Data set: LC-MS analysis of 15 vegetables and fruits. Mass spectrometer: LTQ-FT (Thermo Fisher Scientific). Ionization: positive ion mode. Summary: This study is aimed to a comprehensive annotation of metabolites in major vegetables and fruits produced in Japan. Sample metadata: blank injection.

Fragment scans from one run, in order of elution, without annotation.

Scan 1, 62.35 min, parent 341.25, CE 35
323.20		1.00
247.23		0.04
305.27		0.04

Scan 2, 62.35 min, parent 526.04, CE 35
367.20		1.00
508.54		0.69
385.25		0.60
310.97		0.29
498.97		0.29
327.36		0.28
283.32		0.26
363.49		0.25
270.65		0.24
400.28		0.23
309.03		0.22
507.31		0.22
353.35		0.19
321.91		0.19

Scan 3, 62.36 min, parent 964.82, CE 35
946.17		1.00
919.60		0.46
386.09		0.36
858.48		0.28
915.66		0.25
722.64		0.19

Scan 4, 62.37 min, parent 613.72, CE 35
307.33		1.00
595.48		0.62
309.32		0.43
613.47		0.41
415.14		0.33
596.19		0.32
577.42		0.25
265.07		0.24
369.39		0.24
323.01		0.24
512.55		0.22
455.17		0.19
306.43		0.19
520.90		0.18

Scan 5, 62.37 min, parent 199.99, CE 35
158.81		1.00
181.75		0.07
120.99		0.05
68.73		0.05
121.97		0.04
96.93		0.04
82.91		0.04
183.14		0.03

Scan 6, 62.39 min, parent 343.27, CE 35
325.23		1.00

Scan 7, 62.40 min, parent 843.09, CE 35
824.88		1.00
782.90		0.26
838.67		0.17
826.62		0.16
743.29		0.14
833.85		0.13
333.34		0.12
428.31		0.08
561.50		0.07
517.57		0.07
693.30		0.06
371.69		0.04
796.29		0.04
679.33		0.03

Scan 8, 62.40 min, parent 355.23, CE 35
337.27		1.00
313.74		0.44
331.68		0.09
319.31		0.06
327.14		0.03

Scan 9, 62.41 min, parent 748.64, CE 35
730.35		1.00
531.93		0.46
714.73		0.41
709.99		0.25
691.37		0.25
701.10		0.22
712.04		0.22
607.85		0.20
731.73		0.17
729.66		0.17
229.43		0.17
739.24		0.17
623.04		0.12
727.94		0.11

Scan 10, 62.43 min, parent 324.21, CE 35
268.08		1.00
212.04		0.04

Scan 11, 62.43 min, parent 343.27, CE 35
325.21		1.00

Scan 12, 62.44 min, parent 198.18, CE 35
82.85		1.00
96.87		0.79
106.96		0.55
68.89		0.46
80.90		0.43
120.89		0.43
110.92		0.37
94.85		0.37
99.87		0.34
113.99		0.32
92.91		0.32
125.06		0.24
127.99		0.22
71.90		0.21

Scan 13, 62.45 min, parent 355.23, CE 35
337.16		1.00
313.74		0.52
331.48		0.07
319.28		0.07
327.37		0.06
267.12		0.04
243.11		0.04

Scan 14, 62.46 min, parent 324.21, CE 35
268.10		1.00
212.02		0.03

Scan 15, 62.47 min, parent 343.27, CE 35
325.22		1.00
307.16		0.04

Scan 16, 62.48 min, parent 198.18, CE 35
96.74		1.00
82.84		0.86
68.81		0.53
94.96		0.53
106.90		0.51
121.03		0.50
80.92		0.44
110.91		0.34
92.85		0.34
113.97		0.31
99.91		0.30
124.97		0.29
127.97		0.27
85.89		0.20

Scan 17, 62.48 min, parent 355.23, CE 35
337.16		1.00
313.87		0.51
309.04		0.07
319.33		0.07
331.56		0.06
261.16		0.03
327.28		0.03

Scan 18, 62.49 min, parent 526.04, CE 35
508.28		1.00
507.38		0.99
327.02		0.91
264.98		0.84
509.18		0.75
467.25		0.60
367.16		0.57
239.31		0.57
449.34		0.50
323.09		0.33
283.08		0.32
484.52		0.32
340.25		0.27
421.29		0.27

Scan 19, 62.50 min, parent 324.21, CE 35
268.11		1.00
212.09		0.04

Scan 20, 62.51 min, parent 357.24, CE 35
339.17		1.00
321.22		0.09
315.85		0.09
245.32		0.04

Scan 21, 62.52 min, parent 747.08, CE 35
728.45		1.00
746.73		0.66
729.17		0.39
700.53		0.27
696.52		0.22
723.53		0.19
689.14		0.15
376.91		0.14
521.12		0.13
456.74		0.08
282.61		0.08
683.23		0.07
710.51		0.06
685.41		0.05

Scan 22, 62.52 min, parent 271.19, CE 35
253.09		1.00
211.07		0.75
229.11		0.10
146.90		0.07
196.99		0.05
253.93		0.05
142.87		0.05
170.82		0.04
271.03		0.04
239.11		0.04
128.98		0.03
262.11		0.03
94.92		0.03

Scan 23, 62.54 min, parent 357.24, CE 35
339.30		1.00
321.25		0.10
315.78		0.04
245.13		0.03

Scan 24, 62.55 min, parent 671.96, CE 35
654.98		1.00
653.25		0.89
454.88		0.87
657.64		0.79
662.22		0.66
625.60		0.62
350.35		0.53
646.56		0.50
425.13		0.41
396.76		0.37
406.40		0.36
599.42		0.34
339.18		0.31
438.47		0.31

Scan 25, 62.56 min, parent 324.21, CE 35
269.12		1.00
268.11		0.34
307.16		0.20
212.09		0.04
308.25		0.03
247.08		0.03
266.96		0.03

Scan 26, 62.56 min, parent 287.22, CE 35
269.17		1.00
255.16		0.23
213.15		0.11
148.90		0.08
231.15		0.07
245.30		0.06
225.01		0.06
163.05		0.06
241.06		0.06
145.00		0.05
246.04		0.05
134.93		0.05
251.29		0.04
94.85		0.04

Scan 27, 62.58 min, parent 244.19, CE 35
226.08		1.00

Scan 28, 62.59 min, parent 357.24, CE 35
339.23		1.00
315.91		0.09
321.26		0.08
174.97		0.03

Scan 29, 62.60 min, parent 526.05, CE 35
508.47		1.00
293.20		0.76
265.29		0.76
509.35		0.73
385.07		0.67
327.36		0.63
507.44		0.58
283.31		0.50
367.03		0.47
323.18		0.45
417.22		0.42
525.69		0.41
495.26		0.36
431.44		0.34

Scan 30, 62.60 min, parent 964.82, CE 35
925.98		1.00
896.34		0.69
763.63		0.52
665.52		0.49
838.85		0.42
918.04		0.41
947.02		0.38

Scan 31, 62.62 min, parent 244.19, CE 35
226.07		1.00

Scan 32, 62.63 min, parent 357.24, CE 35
341.19		1.00
323.31		0.11
318.11		0.04
251.13		0.04
315.10		0.03
313.22		0.03

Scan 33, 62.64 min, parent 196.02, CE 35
154.81		1.00
139.00		0.48
175.32		0.23
178.04		0.21
168.10		0.15
138.19		0.09
135.99		0.09
89.89		0.08
92.90		0.08
184.47		0.07
111.07		0.07
160.90		0.06
151.86		0.06
137.17		0.05

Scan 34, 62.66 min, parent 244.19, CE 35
226.07		1.00

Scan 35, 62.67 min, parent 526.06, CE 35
508.39		1.00
282.12		0.92
509.20		0.69
507.12		0.53
414.54		0.46
339.39		0.37
482.77		0.31
466.05		0.31
309.09		0.28
385.06		0.28
342.40		0.25
367.35		0.24
265.05		0.24
327.13		0.19

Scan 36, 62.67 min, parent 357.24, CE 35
341.29		1.00
323.24		0.13
318.00		0.07
344.16		0.06
251.37		0.04

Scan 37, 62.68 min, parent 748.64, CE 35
730.33		1.00
725.23		0.71
740.01		0.63
748.96		0.57
712.24		0.53
695.18		0.46
710.33		0.44
731.42		0.44
690.56		0.40
614.42		0.32
726.36		0.31
727.85		0.28
328.35		0.26
536.09		0.25

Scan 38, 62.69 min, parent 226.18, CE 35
208.02		1.00
180.07		0.05
225.87		0.03

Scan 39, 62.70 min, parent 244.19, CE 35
227.15		1.00

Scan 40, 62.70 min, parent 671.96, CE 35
454.64		1.00
625.99		0.91
654.49		0.85
636.08		0.71
653.37		0.64
512.97		0.58
543.29		0.54
625.04		0.53
644.72		0.49
264.90		0.37
427.16		0.35
560.45		0.35
279.31		0.32
479.27		0.31

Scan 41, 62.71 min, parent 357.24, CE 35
341.19		1.00
323.09		0.17
313.06		0.05
318.03		0.05
251.16		0.05
350.10		0.04
344.11		0.04

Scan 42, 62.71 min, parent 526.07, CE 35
282.04		1.00
507.37		0.81
508.66		0.74
327.39		0.46
509.49		0.46
385.23		0.30
400.24		0.29
367.30		0.28
299.92		0.26
481.18		0.24
451.23		0.21
490.28		0.18
235.07		0.16
181.32		0.16

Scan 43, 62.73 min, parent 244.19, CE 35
227.12		1.00

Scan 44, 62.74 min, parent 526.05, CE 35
281.93		1.00
509.06		0.59
507.42		0.49
385.08		0.46
264.97		0.33
508.27		0.27
309.36		0.24
339.13		0.24
484.80		0.22
489.92		0.21
345.89		0.17
367.21		0.17
451.21		0.17
461.69		0.16

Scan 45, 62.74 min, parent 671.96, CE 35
653.53		1.00
654.37		0.98
649.94		0.93
625.93		0.83
264.23		0.68
455.14		0.68
397.38		0.67
635.87		0.64
478.61		0.56
297.14		0.55
635.11		0.53
597.38		0.48
302.08		0.47
365.23		0.45

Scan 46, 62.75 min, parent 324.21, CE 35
269.17		1.00
268.11		0.41
307.07		0.25
213.11		0.05
308.24		0.03
247.30		0.03

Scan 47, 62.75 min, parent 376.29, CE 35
359.01		1.00
341.22		0.96
358.12		0.61
308.21		0.46
327.26		0.23
305.28		0.21
334.74		0.19
168.86		0.16
312.93		0.16
330.42		0.15
331.43		0.15
170.84		0.14
323.23		0.14
340.35		0.13

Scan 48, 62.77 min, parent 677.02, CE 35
658.67		1.00
406.84		0.39
576.35		0.33
640.28		0.25
638.46		0.24
649.75		0.24
371.41		0.23
525.57		0.23
428.70		0.20
285.96		0.20
568.84		0.14
389.26		0.13
618.96		0.12
387.03		0.11

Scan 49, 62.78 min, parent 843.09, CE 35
824.95		1.00
521.52		0.34
712.96		0.33
795.64		0.32
627.50		0.26
754.29		0.24
762.97		0.24
669.24		0.21
487.14		0.21
512.04		0.19
707.35		0.17
475.32		0.13
616.30		0.12
823.43		0.10

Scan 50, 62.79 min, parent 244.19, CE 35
227.17		1.00
213.14		0.03

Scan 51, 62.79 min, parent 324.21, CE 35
269.12		1.00
268.22		0.34
307.13		0.29
247.13		0.04
213.06		0.04
283.15		0.04
267.11		0.04

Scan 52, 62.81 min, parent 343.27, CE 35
325.21		1.00
307.21		0.05

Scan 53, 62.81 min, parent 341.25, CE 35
323.25		1.00
247.24		0.04
305.15		0.03

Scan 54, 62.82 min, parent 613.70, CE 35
595.71		1.00
575.61		0.67
307.19		0.32
349.36		0.32
415.41		0.30
577.13		0.27
572.46		0.27
567.80		0.26
550.61		0.25
553.69		0.24
361.12		0.24
583.04		0.23
323.17		0.23
515.22		0.21

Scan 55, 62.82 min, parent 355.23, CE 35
337.18		1.00
313.73		0.41
319.25		0.08
327.06		0.05
331.15		0.04
309.17		0.03
297.14		0.03

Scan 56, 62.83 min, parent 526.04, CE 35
508.56		1.00
282.11		0.90
366.99		0.66
283.25		0.59
507.18		0.55
327.25		0.42
266.02		0.37
385.29		0.33
509.28		0.30
354.31		0.25
446.92		0.24
480.22		0.20
411.09		0.19
437.38		0.18

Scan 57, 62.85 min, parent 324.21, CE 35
268.08		1.00
212.09		0.03

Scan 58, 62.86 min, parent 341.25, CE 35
325.26		1.00
307.28		0.04

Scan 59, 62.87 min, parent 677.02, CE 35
659.05		1.00
630.88		0.81
630.07		0.78
461.10		0.77
622.17		0.76
635.90		0.52
640.47		0.51
352.43		0.47
660.83		0.41
654.54		0.36
411.96		0.32
550.77		0.30
558.78		0.28
658.15		0.23

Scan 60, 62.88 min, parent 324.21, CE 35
268.14		1.00
212.05		0.03

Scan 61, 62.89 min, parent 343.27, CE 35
325.21		1.00
307.16		0.05

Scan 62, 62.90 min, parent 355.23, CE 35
337.14		1.00
313.76		0.42
319.36		0.07
331.54		0.05
156.92		0.04
326.96		0.04
309.21		0.04
310.19		0.03

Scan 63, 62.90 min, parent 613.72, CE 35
595.53		1.00
349.32		0.78
415.31		0.52
305.51		0.46
309.02		0.40
567.63		0.37
576.81		0.36
455.14		0.34
613.34		0.31
525.36		0.31
509.22		0.29
307.33		0.29
473.08		0.28
293.14		0.26

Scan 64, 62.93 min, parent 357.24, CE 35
339.18		1.00
321.18		0.11
315.87		0.05

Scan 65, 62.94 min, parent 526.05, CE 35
282.24		1.00
508.15		0.96
507.40		0.78
367.11		0.64
509.38		0.64
177.11		0.58
497.40		0.47
481.68		0.40
410.82		0.39
309.32		0.34
327.32		0.33
282.95		0.33
490.27		0.32
357.67		0.31

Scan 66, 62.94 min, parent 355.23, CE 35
337.26		1.00
313.81		0.45
331.72		0.07
319.20		0.06
309.28		0.04
327.07		0.03

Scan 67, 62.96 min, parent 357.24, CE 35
339.21		1.00
321.13		0.08
315.80		0.08

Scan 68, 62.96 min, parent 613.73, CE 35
307.06		1.00
305.63		0.55
595.17		0.49
349.53		0.43
455.02		0.36
596.57		0.33
397.54		0.31
567.73		0.25
604.77		0.25
510.39		0.21
379.47		0.19
577.95		0.18
576.72		0.18
426.86		0.17

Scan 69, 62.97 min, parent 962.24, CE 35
944.41		1.00
820.08		0.64
925.62		0.42
789.29		0.41
961.92		0.38
804.52		0.22
915.49		0.12
636.62		0.11
923.05		0.08

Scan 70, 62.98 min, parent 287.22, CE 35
269.14		1.00
255.07		0.21
245.13		0.11
241.30		0.10
124.84		0.10
189.14		0.09
149.02		0.09
198.97		0.09
162.96		0.08
213.26		0.08
120.83		0.08
225.07		0.07
226.92		0.07
278.45		0.06

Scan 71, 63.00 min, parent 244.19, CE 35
226.09		1.00

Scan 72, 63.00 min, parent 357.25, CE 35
339.27		1.00
321.17		0.12
315.97		0.07

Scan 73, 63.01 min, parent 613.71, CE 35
595.61		1.00
307.35		1.00
605.10		0.72
455.15		0.60
415.19		0.58
457.19		0.45
255.22		0.40
427.34		0.37
215.12		0.37
306.50		0.36
320.47		0.34
596.48		0.31
572.78		0.30
434.18		0.30

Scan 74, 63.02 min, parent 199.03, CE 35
96.85		1.00
157.91		0.83
82.93		0.76
181.11		0.62
68.87		0.61
106.94		0.55
110.99		0.52
92.92		0.45
80.90		0.45
94.96		0.41
120.94		0.40
127.91		0.34
66.84		0.29
124.95		0.29

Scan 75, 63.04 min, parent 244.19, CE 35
226.08		1.00

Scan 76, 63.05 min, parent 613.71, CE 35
595.84		1.00
595.09		0.82
307.29		0.73
305.54		0.61
396.74		0.47
567.88		0.41
572.01		0.34
416.32		0.31
403.51		0.30
399.51		0.29
473.21		0.25
582.63		0.22
355.20		0.20
306.31		0.18

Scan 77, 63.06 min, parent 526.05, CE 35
509.21		1.00
507.45		0.85
508.54		0.64
367.22		0.57
327.12		0.49
525.75		0.36
283.24		0.25
368.09		0.19
447.37		0.19
385.40		0.17
396.54		0.17
265.27		0.17
307.44		0.16
195.17		0.15

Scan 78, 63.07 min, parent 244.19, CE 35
226.11		1.00

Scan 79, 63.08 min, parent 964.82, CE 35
920.80		1.00
628.03		0.80
964.66		0.45
682.55		0.44
773.24		0.42
947.40		0.41
858.44		0.40
893.63		0.26
945.92		0.26
840.43		0.22

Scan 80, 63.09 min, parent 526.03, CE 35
509.37		1.00
367.18		0.59
507.61		0.36
508.68		0.30
385.20		0.28
465.29		0.23
497.46		0.20
510.36		0.20
300.45		0.20
327.28		0.19
484.81		0.16
331.88		0.14
311.10		0.14
500.00		0.14

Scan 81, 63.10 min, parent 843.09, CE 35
807.25		1.00
759.41		0.98
820.16		0.87
778.95		0.68
823.61		0.53
796.43		0.48
383.09		0.48
828.77		0.44
797.42		0.39
313.10		0.37

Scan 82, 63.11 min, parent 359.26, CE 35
341.19		1.00
323.26		0.22
344.25		0.05
313.04		0.05
317.61		0.05
247.03		0.04
251.17		0.04

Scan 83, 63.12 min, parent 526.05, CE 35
507.86		1.00
509.48		0.39
508.84		0.32
350.75		0.26
452.40		0.26
309.24		0.23
327.19		0.20
339.13		0.18
384.99		0.18
220.00		0.17
480.39		0.17
220.92		0.17
296.99		0.15
379.29		0.13

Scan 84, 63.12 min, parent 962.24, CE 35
935.77		1.00
397.26		0.95
915.75		0.88
647.23		0.70
678.12		0.67
943.44		0.65

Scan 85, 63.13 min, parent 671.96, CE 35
654.00		1.00
654.88		0.56
455.10		0.34
561.91		0.28
635.59		0.27
513.31		0.27
530.83		0.20
415.30		0.20
563.78		0.19
652.90		0.18
371.13		0.14
352.97		0.14
449.48		0.14
272.91		0.12

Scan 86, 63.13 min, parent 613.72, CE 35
455.15		1.00
307.29		0.76
309.24		0.49
421.36		0.37
305.61		0.31
464.94		0.31
349.28		0.28
415.31		0.27
570.08		0.26
578.08		0.25
555.27		0.22
595.48		0.19
397.29		0.19
353.48		0.18

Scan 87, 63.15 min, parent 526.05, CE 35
508.15		1.00
507.37		0.89
385.28		0.81
221.07		0.73
351.02		0.65
327.30		0.60
367.02		0.58
466.33		0.51
467.36		0.49
490.39		0.49
509.30		0.47
437.39		0.37
480.79		0.36
218.87		0.32

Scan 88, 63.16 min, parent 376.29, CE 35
359.02		1.00
341.30		0.85
358.12		0.71
327.27		0.32
345.11		0.26
305.38		0.25
334.78		0.21
323.31		0.17
167.20		0.17
189.52		0.16
308.60		0.15
354.42		0.13
312.98		0.12
207.09		0.10

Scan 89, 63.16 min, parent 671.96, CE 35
653.34		1.00
616.91		0.51
654.45		0.50
594.90		0.47
567.35		0.45
513.41		0.43
454.91		0.39
390.66		0.32
419.92		0.32
635.49		0.28
628.91		0.25
210.85		0.24
613.03		0.24
593.59		0.23

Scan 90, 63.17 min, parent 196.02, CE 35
154.91		1.00
138.97		0.68
138.05		0.34
175.20		0.30
178.00		0.28
195.99		0.16
184.33		0.14
152.19		0.14
133.19		0.10
136.91		0.09
172.77		0.09
161.02		0.08
120.92		0.07
94.84		0.05

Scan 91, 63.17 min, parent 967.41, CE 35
795.23		1.00
891.27		0.86
539.88		0.80
950.65		0.67
650.35		0.49
675.52		0.47
684.97		0.35
685.79		0.31
735.70		0.26
